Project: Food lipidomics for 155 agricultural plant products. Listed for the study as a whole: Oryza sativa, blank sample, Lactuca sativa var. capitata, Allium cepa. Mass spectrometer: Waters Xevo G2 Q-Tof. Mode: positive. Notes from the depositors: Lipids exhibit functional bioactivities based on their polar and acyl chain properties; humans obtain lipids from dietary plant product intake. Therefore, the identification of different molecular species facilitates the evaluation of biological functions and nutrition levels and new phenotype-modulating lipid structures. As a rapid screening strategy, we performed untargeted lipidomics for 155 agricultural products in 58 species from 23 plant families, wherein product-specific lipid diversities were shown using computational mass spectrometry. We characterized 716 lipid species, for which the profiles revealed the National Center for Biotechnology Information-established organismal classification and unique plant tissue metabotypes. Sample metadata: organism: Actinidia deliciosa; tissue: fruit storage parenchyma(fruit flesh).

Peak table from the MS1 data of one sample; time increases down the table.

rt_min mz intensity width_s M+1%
9.61 978.793 3.2e2 2 -
9.61 968.851 3.1e2 2 -
9.61 188.963 5.3e2 3 -
9.61 894.752 3.7e2 3 -
9.61 936.824 3.3e2 2 -
9.62 1024.923 8.4e2 2 -
9.62 971.859 8.1e2 5 -
9.62 114.089 3.6e2 1 -
9.62 1098.963 2.5e2 2 -
9.62 985.897 8.6e2 6 -
9.62 1010.915 6.7e2 4 -
9.62 1366.393 2.7e2 3 -
9.62 960.880 2.2e2 3 -
9.63 972.902 6.0e2 2 -
9.63 167.034 5.1e2 1 -
9.63 987.819 4.5e2 1 93
9.63 392.287 2.5e2 4 -
9.63 996.919 3.0e2 5 -
9.63 694.652 2.4e2 1 -
9.63 900.814 2.4e2 1 -
9.63 690.507 2.3e2 7 -
9.64 919.845 2.5e2 3 -
9.64 986.913 3.7e2 2 -
9.64 722.681 3.0e2 2 -
9.64 896.773 3.0e2 2 -
9.64 209.079 2.4e2 2 -
9.64 125.110 3.8e2 2 -
9.64 1052.920 3.5e2 2 60
9.64 158.155 2.4e2 2 -
9.65 972.870 9.3e2 1 -
9.65 170.127 7.4e2 3 -
9.65 720.665 3.2e2 3 -
9.65 898.781 3.0e2 2 -
9.65 167.039 2.8e2 1 -
9.65 987.840 5.8e2 3 -
9.65 999.919 5.1e2 3 -
9.65 397.382 3.0e2 3 -
9.65 1098.981 2.2e2 3 -
9.66 962.825 4.3e2 1 -
9.67 114.093 3.4e2 7 -
9.67 199.171 3.3e2 3 -
9.67 970.870 2.3e2 2 -
9.67 918.847 3.4e2 2 -
9.67 1073.958 2.7e2 2 -
9.67 427.378 4.5e2 2 -
9.67 158.160 2.9e2 3 -
9.67 142.123 2.3e2 2 -
9.68 419.315 2.8e2 2 -
9.68 151.125 2.7e2 3 -
9.68 999.851 2.4e2 2 -
9.69 987.811 3.1e2 4 -
9.69 338.344 3.0e2 2 -
9.69 156.136 3.0e2 3 -
9.69 895.747 2.6e2 5 -
9.69 892.739 3.4e2 1 -
9.69 944.842 3.0e2 3 -
9.70 1010.926 4.2e2 2 -
9.70 696.650 2.4e2 3 -
9.70 994.888 5.3e2 2 -
9.70 155.112 4.0e2 2 -
9.70 139.123 3.1e2 3 -
9.71 970.882 2.5e2 3 -
9.71 1022.881 2.4e2 2 -
9.71 995.872 3.4e2 3 -
9.71 118.087 3.4e2 2 -
9.71 766.727 2.8e2 6 -
9.72 149.932 8.8e2 12 -
9.72 881.826 7.1e2 4 -
9.72 114.090 3.3e2 2 -
9.72 694.653 2.5e2 2 -
9.72 149.025 9.5e2 3 -
9.73 880.834 9.2e2 3 -
9.73 205.197 2.8e2 2 -
9.73 985.898 2.7e2 2 -
9.73 871.582 2.4e2 2 55
9.73 994.869 5.5e2 5 -
9.74 128.108 5.2e2 17 -
9.74 922.870 4.0e2 2 -
9.74 129.069 2.5e2 2 -
9.74 909.849 4.6e2 4 -
9.74 1009.896 4.0e2 2 -
9.74 215.017 3.8e2 2 -
9.74 450.356 2.4e2 7 -
9.74 156.140 2.4e2 4 -
9.74 890.721 5.3e2 8 -
9.74 921.872 2.9e2 2 -
9.74 207.162 2.6e2 2 -
9.75 868.728 3.5e2 4 -
9.75 147.933 9.1e2 42 -
9.75 190.957 5.9e2 5 -
9.75 279.157 2.8e2 5 -
9.75 994.920 2.3e2 2 -
9.75 949.914 2.3e2 2 -
9.76 944.860 6.8e2 4 -
9.76 392.287 4.5e2 2 -
9.76 697.677 4.2e2 2 -
9.76 995.885 3.9e2 2 97
9.76 920.841 3.8e2 2 -
9.76 1023.916 3.7e2 2 -
9.76 894.757 2.9e2 4 -
9.77 880.826 8.2e2 2 -
9.77 301.216 4.1e2 4 -
9.77 767.752 2.8e2 2 -
9.77 950.871 2.5e2 1 -
9.77 898.757 2.4e2 3 -
9.77 423.404 7.4e2 2 -
9.77 155.114 2.7e2 1 -
9.77 764.720 2.4e2 3 -
9.77 934.862 7.8e2 3 65
9.77 947.872 7.3e2 4 -
9.77 984.877 5.7e2 2 -
9.77 183.149 5.3e2 5 -
9.77 911.809 3.9e2 2 -
9.77 1050.933 2.6e2 3 -
9.78 974.900 6.8e2 2 -
9.78 1381.247 4.0e2 2 83
9.78 934.904 5.2e2 2 -
9.78 891.727 4.7e2 5 -
9.78 1401.301 2.8e2 3 -
9.78 147.926 2.4e2 2 -
9.79 1010.898 3.8e2 4 -
9.79 1380.252 2.4e2 2 -
9.79 111.095 5.1e2 3 -
9.79 892.733 5.0e2 4 -
9.79 1360.256 4.4e2 4 -
9.79 171.150 4.4e2 4 -
9.79 1381.265 3.8e2 4 112
9.79 167.032 3.7e2 5 -
9.80 188.956 8.6e2 3 -
9.80 680.635 7.0e2 2 -
9.80 945.854 4.8e2 2 -
9.80 156.134 4.7e2 1 -
9.80 950.896 3.9e2 2 -
9.80 909.868 2.8e2 2 -
9.80 679.643 8.7e2 2 -
9.80 1359.277 7.2e2 3 -
9.80 151.123 4.4e2 6 -
9.80 845.480 3.0e2 2 -
9.80 896.771 2.9e2 3 -
9.80 283.266 2.4e2 2 -
9.80 149.933 1.0e3 4 -
9.80 948.860 7.1e2 4 -
9.81 149.026 7.6e2 7 -
9.81 125.107 3.8e2 5 -
9.81 114.091 3.0e2 3 -
9.81 1008.887 4.8e2 3 -
9.81 155.120 2.7e2 3 -
9.81 937.808 2.6e2 5 79
9.81 142.126 2.4e2 2 -
9.82 1349.270 4.1e2 1 -
9.82 1358.281 7.8e2 2 -
9.82 149.023 7.6e2 2 -
9.82 1378.289 6.1e2 2 -
9.82 129.099 4.2e2 1 -
9.82 1380.253 3.7e2 2 -
9.82 165.137 2.5e2 2 -
9.82 695.472 2.4e2 2 -
9.83 714.489 5.6e2 2 -
9.83 739.697 3.1e2 1 -
9.83 947.910 2.6e2 3 -
9.83 1360.302 2.6e2 2 -
9.83 974.896 8.2e2 3 -
9.83 894.732 6.5e2 2 -
9.83 199.164 2.6e2 4 -
9.83 299.271 2.4e2 2 -
9.84 679.644 5.8e2 3 -
9.84 129.105 2.6e2 3 -
9.84 169.138 7.3e2 2 -
9.84 125.103 5.6e2 2 -
9.84 895.763 4.2e2 4 -
9.84 963.847 3.4e2 3 -
9.84 392.289 3.0e2 2 -
9.85 898.772 3.9e2 3 -
9.85 1002.886 3.6e2 2 -
9.85 690.503 3.2e2 5 -
9.85 338.345 3.2e2 2 -
9.85 824.757 2.3e2 3 -
9.85 170.128 6.9e2 2 -
9.85 188.961 6.7e2 8 -
9.85 944.860 5.5e2 4 75
9.85 1001.924 4.0e2 3 -
9.85 996.888 3.5e2 4 -
9.86 139.124 3.4e2 3 -
9.86 209.085 2.4e2 4 -
9.86 934.883 6.9e2 2 -
9.86 907.843 6.2e2 1 -
9.86 427.380 5.0e2 3 -
9.86 183.146 3.9e2 3 -
9.86 207.156 2.7e2 4 -
9.86 738.674 2.4e2 3 -
9.86 279.160 2.3e2 4 -
9.87 738.709 6.1e2 11 -
9.87 785.555 3.1e2 2 -
9.87 973.881 7.7e2 7 -
9.87 946.862 3.3e2 6 -
9.87 301.217 3.2e2 3 -
9.87 870.764 2.3e2 3 -
9.87 147.931 7.9e2 8 -
9.87 974.920 4.0e2 2 -
9.87 697.639 3.9e2 2 -
